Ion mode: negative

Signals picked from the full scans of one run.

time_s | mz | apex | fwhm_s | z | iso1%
490 | 182.867 | 4.1e0 | 5 | - | -
490 | 492.104 | 3.0e0 | 4 | - | -
491 | 179.929 | 2.0e0 | 5 | - | -
491 | 117.925 | 2.0e1 | 5 | - | -
491 | 146.937 | 1.2e1 | 6 | - | -
492 | 206.973 | 1.7e1 | 5 | - | -
492 | 136.891 | 1.3e1 | 4 | - | -
493 | 183.015 | 8.1e0 | 3 | - | -
493 | 126.879 | 6.1e0 | 4 | - | -
493 | 495.714 | 2.0e0 | 4 | - | -
493 | 100.933 | 2.8e1 | 29 | - | -
493 | 125.928 | 1.8e1 | 12 | - | -
493 | 173.876 | 1.4e1 | 7 | - | -
493 | 128.932 | 4.1e0 | 6 | - | -
494 | 217.862 | 1.3e1 | 5 | - | -
494 | 122.894 | 7.1e0 | 5 | - | -
494 | 164.835 | 6.1e0 | 3 | - | -
495 | 117.930 | 2.1e1 | 15 | - | -
495 | 112.981 | 6.1e0 | 3 | - | -
495 | 118.900 | 3.0e0 | 4 | - | -
496 | 114.935 | 1.0e1 | 3 | - | -
496 | 132.913 | 4.1e0 | 5 | - | -
497 | 125.873 | 2.8e1 | 11 | - | -
497 | 155.863 | 5.1e0 | 4 | - | -
498 | 206.973 | 2.2e1 | 3 | - | -
498 | 114.931 | 9.1e0 | 4 | - | -
498 | 159.857 | 7.1e0 | 5 | - | -
498 | 184.900 | 2.0e0 | 5 | - | -
499 | 118.992 | 9.7e0 | 6 | - | -
499 | 190.918 | 4.1e0 | 4 | - | -
499 | 129.871 | 3.0e0 | 5 | - | -
499 | 137.007 | 3.0e1 | 4 | - | -
499 | 146.938 | 1.8e1 | 8 | - | -
499 | 174.879 | 1.4e1 | 10 | - | -
499 | 145.891 | 2.0e0 | 3 | - | -
500 | 101.934 | 8.1e0 | 7 | - | -
500 | 123.904 | 9.1e0 | 6 | - | -
500 | 113.925 | 3.0e0 | 7 | - | -
500 | 126.875 | 2.0e0 | 5 | - | -
501 | 170.827 | 5.1e0 | 4 | - | -
